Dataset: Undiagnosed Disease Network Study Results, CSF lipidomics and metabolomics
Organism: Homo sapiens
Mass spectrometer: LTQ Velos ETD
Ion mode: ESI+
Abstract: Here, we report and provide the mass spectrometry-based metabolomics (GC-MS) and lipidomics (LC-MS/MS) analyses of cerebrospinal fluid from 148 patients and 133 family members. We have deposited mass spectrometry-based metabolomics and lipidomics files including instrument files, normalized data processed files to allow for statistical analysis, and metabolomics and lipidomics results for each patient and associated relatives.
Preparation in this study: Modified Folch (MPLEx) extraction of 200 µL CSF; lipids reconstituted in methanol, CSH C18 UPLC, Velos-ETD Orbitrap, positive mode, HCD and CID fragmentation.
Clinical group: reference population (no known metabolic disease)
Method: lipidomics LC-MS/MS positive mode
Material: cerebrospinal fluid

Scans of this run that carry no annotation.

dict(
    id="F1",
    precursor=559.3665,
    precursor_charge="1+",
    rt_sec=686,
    peaks=[(371.3681, 3.2), (428.0518, 3.0), (429.2704, 2.2), (475.1636, 3.1), (485.3195, 2.2), (499.3495, 3.4), (501.3230, 7.4), (503.2016, 100.0), (504.0766, 4.9), (509.7794, 3.7), (515.9086, 2.8), (523.8423, 4.0), (527.5281, 2.3), (540.5881, 6.5), (541.4155, 19.2), (542.4310, 12.8)]
)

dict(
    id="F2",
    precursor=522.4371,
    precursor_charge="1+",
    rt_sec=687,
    peaks=[(311.3474, 15.4), (504.7512, 13.6), (505.4364, 100.0), (506.0983, 2.1)]
)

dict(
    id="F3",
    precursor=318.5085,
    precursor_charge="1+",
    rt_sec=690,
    peaks=[(97.0606, 20.6), (99.0867, 5.7), (111.1313, 100.0), (133.1428, 6.1), (140.1361, 15.3), (149.1271, 7.1), (157.1507, 26.1), (169.2006, 9.3), (177.2132, 12.3), (179.1118, 5.5), (180.2230, 5.5), (185.0668, 16.5), (198.9068, 9.5), (202.9779, 8.3), (235.0147, 9.6), (259.3088, 10.8), (260.0674, 13.1), (283.1709, 8.8), (300.2576, 23.7), (301.2127, 52.0)]
)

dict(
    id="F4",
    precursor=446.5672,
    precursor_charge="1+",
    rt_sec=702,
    peaks=[(104.0978, 9.2), (105.0774, 4.7), (128.0688, 10.5), (146.1433, 2.9), (147.1036, 100.0)]
)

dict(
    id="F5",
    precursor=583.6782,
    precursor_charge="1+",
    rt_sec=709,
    peaks=[(195.0916, 11.6), (219.1103, 35.2), (325.2192, 28.3), (351.2733, 10.2), (383.1886, 11.8), (384.1185, 14.9), (396.2346, 18.1), (397.2695, 9.4), (437.1774, 28.5), (451.4488, 28.8), (453.2213, 36.7), (453.8495, 11.6), (469.2429, 11.3), (476.7294, 21.4), (482.7758, 19.0), (493.4447, 10.0), (495.2600, 25.9), (496.2316, 12.7), (497.4492, 14.8), (499.1138, 25.0), (505.4525, 13.3), (520.8807, 14.1), (522.2488, 11.6), (523.2593, 28.5), (524.7762, 79.2), (525.6240, 78.3), (526.8126, 17.7), (541.3877, 10.8), (546.1975, 9.5), (547.3739, 40.6), (548.2241, 12.9), (553.4024, 13.7), (555.2234, 12.6), (565.2629, 58.0), (566.3617, 100.0), (574.9086, 28.5)]
)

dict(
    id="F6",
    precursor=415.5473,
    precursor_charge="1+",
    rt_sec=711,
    peaks=[(115.0899, 100.0)]
)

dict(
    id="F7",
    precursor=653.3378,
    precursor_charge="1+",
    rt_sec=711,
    peaks=[(173.0367, 1.6), (227.0474, 4.7), (229.0994, 3.6), (255.0785, 1.9), (281.1310, 4.7), (283.1100, 16.1), (295.1103, 1.6), (297.1257, 2.3), (311.1414, 9.3), (313.1208, 3.8), (337.1936, 5.9), (339.1727, 3.3), (367.2040, 9.9), (369.1836, 2.8), (447.1709, 2.9), (541.2131, 12.1), (597.2752, 57.7), (621.3126, 1.4), (653.3379, 100.0)]
)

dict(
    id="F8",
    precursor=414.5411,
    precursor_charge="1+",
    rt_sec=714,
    peaks=[(114.0637, 3.5), (115.0284, 100.0), (301.1252, 3.6), (302.1750, 2.5)]
)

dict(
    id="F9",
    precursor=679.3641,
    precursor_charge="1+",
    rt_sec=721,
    peaks=[(211.1411, 8.1), (218.1247, 6.1), (223.1240, 16.9), (235.2247, 18.6), (239.0369, 17.9), (265.1971, 38.0), (279.1561, 28.9), (295.2814, 20.0), (437.0050, 37.5), (465.8591, 22.7), (477.2818, 4.3), (482.1687, 18.2), (507.5432, 9.1), (546.4141, 4.5), (551.7056, 12.3), (563.3808, 4.0), (581.2039, 49.9), (582.6245, 4.7), (591.1792, 11.8), (594.5479, 11.1), (605.6536, 10.7), (617.2801, 27.4), (622.2620, 9.4), (623.3374, 81.2), (626.4695, 4.6), (644.6658, 32.9), (647.6173, 30.3), (661.4005, 37.6), (662.5474, 100.0)]
)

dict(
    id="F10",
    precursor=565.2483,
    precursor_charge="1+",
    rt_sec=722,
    peaks=[(215.1218, 3.7), (241.1917, 4.1), (271.1805, 11.0), (279.0790, 5.1), (335.1409, 18.8), (453.0547, 6.4), (509.1302, 100.0), (509.7693, 2.7)]
)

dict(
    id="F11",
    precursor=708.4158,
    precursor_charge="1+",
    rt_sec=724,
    peaks=[(177.1661, 3.1), (233.1077, 6.4), (242.7719, 5.8), (265.3304, 6.1), (279.9579, 2.9), (352.3084, 4.6), (392.2148, 5.4), (436.7527, 4.4), (460.4573, 2.5), (477.1971, 3.1), (504.3340, 2.5), (508.2537, 2.2), (518.3278, 3.0), (533.5658, 2.6), (545.4163, 2.9), (579.0652, 5.1), (584.9331, 7.1), (590.9371, 5.5), (607.5366, 3.1), (621.3046, 100.0), (622.3320, 27.6), (623.3361, 2.4), (634.6265, 4.1), (636.5116, 2.2), (647.6958, 3.1), (648.6265, 5.1), (650.9396, 5.9), (655.2869, 2.7), (666.5701, 13.0), (668.4003, 3.3), (674.4004, 3.3), (676.5222, 3.6), (690.5021, 14.7), (691.4432, 2.7), (696.1857, 2.7), (702.4365, 6.0)]
)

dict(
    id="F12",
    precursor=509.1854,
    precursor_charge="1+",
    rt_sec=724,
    peaks=[(223.0692, 13.4), (279.1010, 9.2), (397.0381, 4.9), (453.0906, 100.0), (453.7053, 3.2)]
)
